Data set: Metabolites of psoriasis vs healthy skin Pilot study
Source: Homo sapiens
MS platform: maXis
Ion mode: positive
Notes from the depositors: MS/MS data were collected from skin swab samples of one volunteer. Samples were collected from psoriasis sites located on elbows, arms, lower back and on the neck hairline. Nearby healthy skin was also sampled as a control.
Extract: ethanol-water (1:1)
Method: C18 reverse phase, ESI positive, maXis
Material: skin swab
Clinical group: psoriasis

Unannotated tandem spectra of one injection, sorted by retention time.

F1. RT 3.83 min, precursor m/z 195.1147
74.987 9.55
151.079 9.20
153.089 10.94
160.988 10.77
171.069 11.11
179.089 9.89
195.116 100.00

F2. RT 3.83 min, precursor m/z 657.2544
103.061 14.14
133.088 15.82
140.047 14.56
181.050 100.00
182.051 21.31
236.105 14.14
325.097 16.25
343.099 43.87
379.221 14.56
395.169 14.98
452.266 15.41
632.392 14.34
636.022 14.14
649.038 17.50

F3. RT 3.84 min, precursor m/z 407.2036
111.042 18.91
125.096 24.73
139.083 17.82
149.058 19.27
171.098 21.46
189.109 20.36
247.101 19.64
251.127 26.17
272.149 23.28
291.197 19.27
368.028 21.46
374.190 17.46
389.232 22.18
407.206 100.00

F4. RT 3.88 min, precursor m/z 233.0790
134.104 17.65
141.104 15.44
151.075 19.12
171.077 18.02
175.073 18.38
175.921 8.83
197.117 17.65
200.081 14.71
210.113 23.16
215.123 22.06
217.106 23.54
221.067 12.13
225.090 7.35
233.079 100.00

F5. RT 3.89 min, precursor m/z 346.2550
125.100 57.96
127.114 52.93
135.080 57.13
171.108 54.64
175.039 55.47
183.100 57.96
193.125 56.30
211.168 55.47
212.173 62.21
263.121 55.47
293.220 84.86
311.225 100.00
312.220 53.76
331.103 54.64

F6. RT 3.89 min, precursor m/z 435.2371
110.103 29.15
156.055 29.64
167.077 30.15
204.987 30.15
209.077 29.64
217.086 31.15
239.086 29.64
265.108 47.73
296.110 30.66
383.235 43.73
401.218 34.67
415.211 33.67
433.220 82.42
435.242 100.00

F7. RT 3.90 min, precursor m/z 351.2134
105.093 13.84
123.043 10.60
143.088 9.40
153.087 13.16
161.132 11.11
169.128 9.40
184.072 9.91
191.145 12.30
207.133 9.23
218.141 9.40
306.186 10.42
332.189 9.23
349.162 15.55
351.216 100.00

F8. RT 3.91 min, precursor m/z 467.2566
117.073 38.50
125.100 43.48
207.095 37.26
225.077 44.73
225.111 38.50
227.135 72.66
245.143 58.40
251.133 37.26
258.118 45.34
371.120 36.65
375.090 39.14
409.225 37.89
449.250 39.14
465.244 100.00

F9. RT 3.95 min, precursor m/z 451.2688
118.080 43.68
127.078 38.60
167.071 43.04
172.082 50.00
193.088 44.31
208.141 43.68
256.030 39.87
333.168 38.60
353.208 38.60
394.272 39.23
397.273 38.60
413.236 39.87
449.247 56.35
451.263 100.00

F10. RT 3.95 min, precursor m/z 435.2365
115.857 25.81
123.078 25.81
181.047 29.03
209.083 27.20
229.149 31.35
258.064 28.56
335.211 27.20
399.204 25.81
415.140 26.73
422.224 28.56
433.178 32.25
433.224 25.34
433.685 25.34
435.230 100.00

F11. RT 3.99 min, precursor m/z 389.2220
155.054 4.72
171.103 4.39
195.115 100.00
196.117 18.49
213.129 5.83
231.119 12.07
245.140 6.43
307.154 4.46
335.216 5.44
356.215 5.51
373.183 4.46
373.226 6.36
374.217 6.23
387.200 7.74

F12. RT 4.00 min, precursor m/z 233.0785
139.052 20.00
143.038 47.34
151.111 20.00
169.120 34.01
179.073 29.32
195.112 33.33
202.962 50.68
216.050 26.66
217.109 20.00
217.150 37.99
233.081 100.00

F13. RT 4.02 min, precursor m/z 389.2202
134.044 7.27
157.085 10.85
194.250 7.80
195.115 100.00
196.118 21.39
217.143 10.43
227.135 7.48
231.124 8.95
245.135 11.91
282.140 7.27
355.214 9.06
373.223 20.02
387.210 9.27
389.226 8.95

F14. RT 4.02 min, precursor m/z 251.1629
107.079 5.86
111.078 17.21
167.107 10.99
169.121 25.27
217.086 24.90
217.156 13.92
221.099 25.63
233.115 19.04
233.159 20.51
237.962 8.79
239.092 15.75
242.284 5.86
251.163 100.00

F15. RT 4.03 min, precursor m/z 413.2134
109.069 23.78
147.120 28.69
161.102 23.40
166.009 24.90
171.101 24.15
195.113 38.50
202.074 28.69
203.135 27.54
225.135 30.20
295.125 22.27
322.200 21.89
359.185 24.90
379.245 24.90
413.215 100.00

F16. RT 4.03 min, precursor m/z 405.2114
157.083 40.11
163.147 36.72
210.153 33.89
227.131 98.88
235.156 33.89
245.137 100.00
261.123 34.47
299.179 37.84
327.039 33.89
341.159 37.28
369.238 40.67
373.223 44.63
385.214 44.63
387.205 53.66

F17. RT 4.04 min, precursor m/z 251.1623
85.062 28.64
93.069 20.10
117.088 25.63
123.043 25.12
151.077 18.09
151.108 25.12
190.925 27.64
192.028 20.61
210.087 30.66
215.142 23.12
233.157 28.15
234.187 19.59
240.123 28.15
251.163 100.00

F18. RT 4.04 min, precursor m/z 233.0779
163.112 25.76
195.118 38.04
201.117 44.17
215.119 23.93
217.100 37.43
217.150 42.94
218.112 36.82
233.077 100.00

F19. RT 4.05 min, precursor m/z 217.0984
101.058 25.12
109.100 28.49
125.096 12.08
173.082 24.63
176.933 18.84
181.119 20.29
183.110 24.16
186.075 28.49
194.086 23.19
199.103 29.47
201.117 24.16
201.147 24.63
217.102 100.00

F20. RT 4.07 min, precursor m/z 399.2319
83.053 37.77
130.047 35.01
133.102 31.67
181.060 32.23
183.104 39.99
185.119 36.67
235.128 30.57
245.155 28.34
277.091 33.89
304.220 28.88
339.179 36.67
344.265 28.88
383.188 30.00
399.233 100.00

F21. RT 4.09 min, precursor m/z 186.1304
107.974 43.19
109.098 41.60
113.026 41.60
123.114 36.79
127.089 40.80
141.055 38.40
143.997 35.21
145.103 41.60
149.128 36.01
162.004 36.01
163.117 72.80
169.161 45.61
181.121 70.41
186.131 100.00

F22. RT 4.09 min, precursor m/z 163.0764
102.972 19.04
105.038 21.42
125.982 16.66
139.980 22.62
153.050 26.98
155.051 8.33
163.077 100.00

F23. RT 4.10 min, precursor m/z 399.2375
89.061 19.10
101.060 17.83
167.114 29.61
209.111 22.29
223.164 19.75
241.206 18.47
263.160 19.42
305.175 18.47
365.257 27.71
366.185 18.15
383.196 23.25
384.247 20.39
397.223 20.70
399.236 100.00

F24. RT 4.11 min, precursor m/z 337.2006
123.147 10.93
175.076 8.74
202.105 6.68
251.102 9.00
255.093 7.71
291.805 8.48
298.894 8.36
303.157 8.10
315.117 7.97
320.280 9.00
330.149 7.32
331.027 8.74
335.047 7.97
337.199 100.00

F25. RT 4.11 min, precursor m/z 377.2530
99.045 29.83
115.077 23.79
125.091 22.58
173.114 21.78
179.118 25.00
213.092 21.78
217.142 41.94
265.170 28.22
283.206 21.78
340.179 21.78
341.240 39.92
359.211 27.03
359.244 100.00
360.243 35.89

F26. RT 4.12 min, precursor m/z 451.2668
107.085 17.63
109.102 17.08
165.083 17.63
189.110 18.74
206.127 19.84
315.198 17.36
335.183 23.96
353.129 20.94
357.206 16.53
393.228 16.25
409.185 15.70
427.494 21.48
449.212 37.74
451.268 100.00

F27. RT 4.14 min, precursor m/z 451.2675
149.094 28.27
164.091 25.32
241.107 23.63
245.071 24.48
261.173 32.50
269.079 23.63
397.203 24.89
399.246 30.37
415.280 31.64
428.221 24.05
440.731 23.21
449.210 23.21
449.260 23.21
451.269 100.00

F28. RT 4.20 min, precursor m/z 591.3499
80.055 19.12
138.063 18.35
149.070 17.57
155.083 24.04
207.141 16.02
216.091 15.25
233.132 20.94
264.917 21.70
278.192 100.00
279.194 57.37
315.036 17.83
329.131 15.50
333.045 17.83
377.022 16.02

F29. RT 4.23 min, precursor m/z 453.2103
151.086 20.14
171.119 25.63
216.925 28.56
227.132 24.90
229.146 21.61
251.126 22.34
271.192 25.27
283.056 22.71
286.017 20.87
313.127 23.80
371.139 20.87
436.281 20.14
451.271 100.00
453.206 67.77

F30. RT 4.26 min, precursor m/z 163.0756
84.968 23.46
85.027 17.29
105.033 83.01
107.044 13.89
115.077 8.64
131.048 31.79
137.097 15.43
139.979 13.89
140.053 21.91
163.077 100.00

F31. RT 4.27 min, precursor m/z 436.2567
135.082 79.78
145.066 57.56
189.113 60.60
201.013 66.63
203.042 57.56
217.156 55.54
227.129 54.51
295.224 57.56
370.240 60.60
401.224 73.75
402.218 57.56
419.736 69.68
420.266 57.56
434.218 100.00

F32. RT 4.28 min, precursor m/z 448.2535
149.097 44.21
184.101 49.27
186.991 42.04
195.068 50.73
227.134 100.00
233.081 50.00
291.085 46.39
291.163 51.46
313.151 44.21
330.124 42.04
395.145 63.04
431.271 57.23
439.413 50.00
448.254 44.21

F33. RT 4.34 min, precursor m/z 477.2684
157.088 78.76
171.095 79.98
185.117 79.98
209.117 79.98
213.106 76.27
231.129 85.01
307.154 76.27
319.949 77.49
354.127 100.00
402.266 73.73
422.269 77.49
457.276 81.25
460.253 79.98
477.272 96.24

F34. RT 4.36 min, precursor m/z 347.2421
109.100 53.61
113.096 62.89
155.108 68.02
162.100 55.66
163.147 70.12
183.099 54.64
185.109 56.69
189.111 58.74
232.105 55.66
235.098 86.62
237.101 63.92
293.263 70.12
308.175 58.74
341.717 100.00

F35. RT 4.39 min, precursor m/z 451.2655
95.084 58.89
101.062 57.47
159.090 48.22
227.129 86.52
245.138 61.72
260.169 50.34
261.116 49.63
291.157 50.34
297.092 46.09
378.250 56.01
415.238 51.07
416.241 53.17
449.277 56.01
451.262 100.00

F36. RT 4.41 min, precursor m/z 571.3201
120.082 56.54
123.114 51.71
129.105 44.14
140.069 66.89
202.112 42.07
215.104 43.46
220.134 50.34
231.143 47.58
245.136 41.38
297.109 39.99
472.181 100.00
535.306 39.99
539.288 46.90
571.323 53.81

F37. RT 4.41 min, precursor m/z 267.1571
99.046 100.00
107.087 88.36
133.107 68.34
145.099 88.36
163.076 66.71
172.072 93.33
174.214 31.69
175.144 81.69
189.128 76.71
191.107 91.69
197.111 41.66
222.117 78.35
231.146 71.68
257.084 86.66

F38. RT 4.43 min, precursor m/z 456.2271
121.064 15.19
124.084 14.25
211.093 20.09
239.124 100.00
239.157 20.79
240.130 15.19
241.128 16.81
245.133 22.66
267.118 46.48
278.097 14.48
281.139 14.25
285.113 16.13
428.978 19.63
453.987 16.36

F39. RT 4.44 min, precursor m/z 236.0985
83.084 51.95
109.092 37.01
126.103 31.81
145.125 47.41
153.089 50.00
154.094 37.01
159.065 40.26
195.112 51.95
209.062 31.18
209.134 39.60
212.196 35.06
217.144 34.42
218.147 100.00
236.095 37.01

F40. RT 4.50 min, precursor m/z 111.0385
74.977 83.74
87.004 82.52
88.026 64.99
97.126 16.25
99.019 100.00

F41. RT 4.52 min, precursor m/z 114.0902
92.042 16.74
96.124 3.26
114.092 100.00

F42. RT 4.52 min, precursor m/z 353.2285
95.045 28.56
110.101 31.03
111.082 27.10
161.011 27.59
171.049 23.16
177.120 32.03
185.033 24.63
194.114 26.10
200.070 22.17
317.204 21.18
335.225 25.12
337.195 23.65
351.214 38.43
353.229 100.00

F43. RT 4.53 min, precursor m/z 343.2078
83.082 28.88
95.047 22.84
128.068 22.41
141.097 23.71
149.094 28.03
189.106 25.44
211.137 26.73
227.143 28.88
238.153 29.74
311.216 29.32
325.161 21.56
325.222 23.28
327.225 22.41
343.210 100.00

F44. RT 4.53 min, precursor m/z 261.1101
189.122 31.52
191.142 39.72
208.146 38.35
209.060 28.76
227.084 23.97
261.110 100.00

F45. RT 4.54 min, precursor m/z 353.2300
124.860 8.80
140.112 10.43
149.135 13.09
185.044 12.48
191.148 15.14
205.080 9.81
211.091 8.59
238.085 11.45
294.835 8.59
328.126 9.41
331.309 11.25
333.212 11.45
351.210 32.30
353.230 100.00

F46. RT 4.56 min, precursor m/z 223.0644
95.082 16.24
121.104 12.37
123.076 13.92
135.133 18.30
141.958 15.72
159.065 14.95
168.113 13.66
178.956 12.12
196.969 15.72
207.030 50.00
208.026 12.89
209.018 22.17
210.011 13.15
223.063 100.00

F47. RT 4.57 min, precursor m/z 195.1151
99.080 27.86
111.109 21.94
136.077 23.21
143.047 23.21
158.982 18.57
159.080 18.14
176.080 24.89
195.117 100.00

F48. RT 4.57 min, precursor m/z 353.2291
140.145 24.12
153.094 25.88
165.126 25.00
187.097 32.45
209.169 25.88
220.122 24.12
240.096 26.76
263.121 30.71
276.234 36.84
312.153 33.76
331.230 24.56
337.227 28.96
351.216 41.24
353.229 100.00

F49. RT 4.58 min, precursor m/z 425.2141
113.056 36.25
125.060 35.62
137.100 34.38
141.092 45.63
143.109 44.38
197.123 32.50
216.123 38.13
249.146 33.13
287.235 35.01
313.214 35.62
323.089 43.75
375.240 36.25
423.315 39.99
425.216 100.00

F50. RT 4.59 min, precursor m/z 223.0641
93.054 29.57
123.092 11.11
137.097 11.55
138.046 15.55
140.970 12.22
141.090 12.67
165.129 10.44
178.138 15.11
190.997 10.67
195.112 10.22
207.033 26.00
207.135 13.11
209.016 30.00
223.064 100.00

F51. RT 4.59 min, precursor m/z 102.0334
79.019 100.00
88.025 56.45
97.028 99.17
98.055 22.58
100.030 51.61

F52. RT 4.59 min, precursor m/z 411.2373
175.142 28.27
183.105 23.05
187.078 25.66
207.144 26.95
261.081 30.00
297.142 28.69
302.247 28.27
306.130 32.18
329.167 27.39
342.015 30.44
394.272 26.10
395.214 27.83
409.256 60.89
411.234 100.00

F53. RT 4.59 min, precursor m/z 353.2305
75.049 54.25
119.089 44.97
161.097 41.09
163.071 39.53
196.077 44.19
219.138 36.43
262.193 38.77
263.183 44.19
309.199 36.43
328.122 34.89
333.212 31.79
349.077 32.57
351.225 44.19
353.229 100.00

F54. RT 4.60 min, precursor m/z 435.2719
82.916 42.63
99.060 55.76
155.068 49.17
179.113 47.53
297.154 72.12
334.211 50.00
359.128 46.73
371.258 59.81
373.413 44.26
378.177 49.17
416.301 47.53
420.237 44.26
433.263 100.00
435.276 96.73

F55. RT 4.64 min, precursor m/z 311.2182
85.102 48.71
93.075 60.01
147.120 55.66
152.114 59.13
155.108 89.55
169.120 53.03
171.103 52.20
211.172 67.82
215.189 67.82
293.194 66.94
293.221 60.89
295.186 53.91
295.224 100.00
309.202 60.89

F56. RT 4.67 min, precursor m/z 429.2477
93.071 34.94
99.046 34.33
159.120 39.77
166.096 37.35
183.105 40.97
207.141 36.74
220.175 36.74
227.070 37.96
227.165 35.55
253.100 47.58
301.094 39.16
324.198 37.96
395.236 38.55
395.280 100.00

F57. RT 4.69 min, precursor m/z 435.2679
155.103 27.42
174.122 27.42
181.125 27.42
202.108 37.06
202.150 28.42
203.180 32.98
220.089 35.03
227.135 27.42
275.086 29.44
294.217 35.52
322.132 32.98
367.144 28.42
411.662 30.96
435.273 100.00

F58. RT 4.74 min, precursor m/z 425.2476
123.118 23.60
144.105 22.00
149.055 23.21
210.116 20.00
217.150 30.81
233.154 19.60
235.140 23.60
263.128 19.60
284.177 26.81
407.285 20.40
422.923 22.00
423.242 20.80
423.273 34.79
425.252 100.00

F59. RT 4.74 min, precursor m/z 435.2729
95.092 54.98
121.097 49.17
125.096 55.81
173.122 45.00
206.158 53.32
228.124 60.01
230.156 49.17
239.148 59.18
313.063 54.15
332.189 45.83
353.126 48.34
399.238 47.51
433.250 47.51
435.272 100.00

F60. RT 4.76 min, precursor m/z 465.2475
111.080 41.92
123.083 46.12
149.063 35.94
149.086 38.92
180.059 35.33
182.973 45.51
193.088 38.33
219.144 42.50
261.120 36.52
338.177 41.31
429.176 53.27
429.259 46.12
463.264 64.06
465.247 100.00

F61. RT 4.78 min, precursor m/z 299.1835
97.107 24.89
162.075 21.52
183.099 20.68
222.019 24.89
229.158 27.00
240.237 27.00
242.873 21.94
248.939 24.05
257.240 28.27
264.164 21.52
280.237 46.41
281.206 24.48
297.093 22.79
299.185 100.00

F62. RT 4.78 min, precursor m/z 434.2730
157.085 59.03
199.005 84.33
217.146 100.00
245.147 68.65
275.000 74.71
295.118 68.65
351.253 60.25
369.200 71.09
379.326 74.71
384.282 68.65
398.273 62.65
399.246 77.10
400.257 65.04
415.266 84.33

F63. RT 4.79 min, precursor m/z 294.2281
89.066 18.68
93.071 19.85
110.101 20.62
140.142 20.24
153.087 21.01
171.137 100.00
177.057 21.40
189.117 22.18
203.084 22.18
211.134 22.96
225.123 19.46
249.224 21.79
277.203 21.01
278.212 37.35

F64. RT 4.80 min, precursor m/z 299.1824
113.058 14.49
137.095 21.74
165.065 14.49
173.148 16.31
185.087 23.91
237.111 17.75
239.080 12.68
251.064 17.40
259.253 23.19
281.123 21.02
281.179 23.91
285.006 18.12
299.181 100.00

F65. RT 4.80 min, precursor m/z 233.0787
163.147 41.99
187.107 42.68
188.099 34.01
189.196 26.66
210.107 46.66
214.091 56.69
217.106 36.67
217.147 40.67
233.078 100.00

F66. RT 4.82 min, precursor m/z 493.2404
95.086 21.40
110.070 21.40
125.098 27.29
133.066 27.69
135.119 21.77
173.216 24.72
207.104 21.77
249.109 45.75
261.190 22.51
275.165 24.35
305.135 32.10
411.235 23.24
491.262 43.16
493.243 100.00

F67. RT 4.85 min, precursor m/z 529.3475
99.080 24.58
109.102 21.26
113.060 21.92
124.046 19.27
125.094 23.93
145.106 23.93
165.129 19.27
189.130 19.60
227.120 20.26
314.165 24.91
326.148 21.26
430.425 20.26
519.801 20.59
529.347 100.00

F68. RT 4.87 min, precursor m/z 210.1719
82.062 45.90
89.057 40.16
99.042 52.44
100.101 47.53
101.088 36.06
101.104 56.54
105.036 69.68
127.076 54.93
149.058 100.00
173.808 50.83
175.144 37.70
193.157 45.09
195.124 37.70
196.116 36.89

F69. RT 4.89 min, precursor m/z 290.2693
111.117 35.25
121.102 46.14
125.147 50.00
145.104 31.42
155.140 36.55
179.070 45.51
189.161 35.25
227.168 37.82
233.145 39.11
235.208 30.76
238.190 32.69
254.244 42.94
272.261 74.37
290.272 100.00

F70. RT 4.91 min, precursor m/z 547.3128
125.093 49.68
156.043 40.89
189.122 40.26
217.182 46.56
269.172 40.89
359.202 74.84
369.232 55.36
373.229 45.93
387.193 56.62
392.277 52.21
497.262 40.26
511.289 67.28
529.304 100.00
529.495 42.15

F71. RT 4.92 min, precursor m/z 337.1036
109.067 46.12
136.054 28.34
167.109 48.88
173.153 26.66
198.888 32.23
227.057 25.00
228.166 25.56
259.971 25.00
263.076 25.56
303.147 37.77
318.106 26.12
335.174 27.22
335.222 35.55
337.103 100.00

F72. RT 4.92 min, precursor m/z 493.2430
105.036 49.29
134.083 45.78
139.078 45.78
158.999 59.13
173.080 43.65
257.193 45.78
319.153 49.29
330.749 50.68
437.199 44.36
457.272 43.65
485.256 54.25
491.168 64.79
491.267 63.38
493.236 100.00

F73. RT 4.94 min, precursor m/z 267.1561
93.067 62.96
109.098 51.86
203.901 62.96
222.076 75.33
226.015 70.38
249.105 38.28
249.168 55.57
251.117 33.33
267.156 100.00

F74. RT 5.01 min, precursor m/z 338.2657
109.025 27.39
109.063 28.86
117.071 22.60
161.147 22.60
172.145 25.00
175.118 32.69
177.129 34.62
184.034 36.55
269.150 31.25
281.987 28.37
297.144 24.52
314.218 27.88
318.128 30.76
338.262 100.00

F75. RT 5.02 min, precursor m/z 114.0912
96.081 11.11
102.010 11.11
114.091 100.00

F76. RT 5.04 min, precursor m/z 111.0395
87.000 70.65
88.025 100.00
97.027 72.80
97.977 23.91
99.011 79.35
100.010 71.73

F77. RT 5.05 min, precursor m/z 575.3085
125.096 64.65
227.128 100.00
300.174 43.90
365.249 40.84
387.204 48.78
388.216 43.29
415.231 51.22
533.322 45.73
539.279 79.88
542.327 46.95
557.300 57.32
558.363 39.62
573.368 63.43
575.305 89.01

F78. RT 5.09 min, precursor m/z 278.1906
109.098 23.89
120.992 31.67
133.063 30.57
134.072 26.66
135.989 21.67
149.024 22.78
149.136 26.12
179.108 27.22
217.930 25.00
218.114 60.55
235.141 27.22
235.168 37.23
243.214 43.90
278.192 100.00

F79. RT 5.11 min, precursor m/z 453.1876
121.102 9.77
126.061 8.84
145.111 10.85
169.121 10.08
217.074 10.08
221.197 8.84
272.120 8.84
319.122 8.84
351.119 9.61
374.213 9.77
433.234 11.63
436.275 9.61
437.286 9.15
453.192 100.00

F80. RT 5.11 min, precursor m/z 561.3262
125.096 46.19
157.085 66.99
171.102 78.66
189.114 50.24
227.127 76.66
355.211 57.86
369.228 69.53
370.225 48.73
373.224 100.00
401.221 63.43
415.238 69.53
525.309 93.41
543.317 82.23
561.333 60.94

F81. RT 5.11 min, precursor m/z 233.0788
123.081 28.81
148.035 33.15
151.072 42.94
168.100 35.33
191.107 37.50
199.129 21.19
217.106 29.88
218.103 23.36
233.079 100.00

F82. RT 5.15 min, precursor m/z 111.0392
79.015 44.80
87.004 37.67
88.020 100.00
90.877 8.44
91.097 40.92
96.010 35.72
96.068 8.44
98.933 29.22

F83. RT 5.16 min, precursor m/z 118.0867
98.523 20.87
107.223 13.18
118.087 100.00

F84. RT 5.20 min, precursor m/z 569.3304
123.037 23.86
124.064 26.51
165.052 25.00
179.107 23.49
217.086 25.39
222.120 29.54
245.143 25.39
351.257 24.24
389.228 24.24
484.717 24.24
567.326 30.69
567.363 36.74
567.409 23.86
569.327 100.00

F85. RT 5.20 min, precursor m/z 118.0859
117.030 17.50
118.086 100.00

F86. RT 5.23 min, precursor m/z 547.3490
175.158 57.52
189.090 61.08
189.122 58.40
195.038 54.00
200.072 58.40
311.212 61.96
313.169 58.40
338.107 59.28
359.250 65.48
481.279 63.72
523.124 63.72
526.987 62.84
545.302 100.00
545.342 77.88

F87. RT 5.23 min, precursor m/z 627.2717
209.086 32.64
212.097 36.84
227.136 32.64
238.119 32.10
295.088 32.10
400.291 30.00
401.146 54.74
414.345 38.43
449.315 32.64
465.230 33.69
470.804 30.00
607.364 41.58
625.373 31.05
627.271 100.00

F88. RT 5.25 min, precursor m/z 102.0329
79.016 67.53
88.026 100.00
97.029 98.68

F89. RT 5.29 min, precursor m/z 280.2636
89.063 94.23
99.084 100.00
155.101 62.31
159.117 72.47
183.105 71.05
187.113 79.73
189.897 47.83
204.193 47.83
220.937 69.56
229.219 76.81
237.108 40.58
260.131 85.49
263.215 71.05
264.238 47.83

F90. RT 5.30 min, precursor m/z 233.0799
107.081 23.02
133.105 46.75
190.086 30.22
196.178 7.92
216.825 11.51
218.103 30.22
221.105 43.90
233.079 100.00

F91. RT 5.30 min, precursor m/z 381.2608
109.026 38.40
155.106 33.54
179.068 25.00
199.101 26.83
209.114 32.32
213.147 28.05
247.208 44.51
265.977 26.22
273.144 25.00
289.281 35.99
319.189 39.62
355.180 40.84
379.287 33.54
381.266 100.00
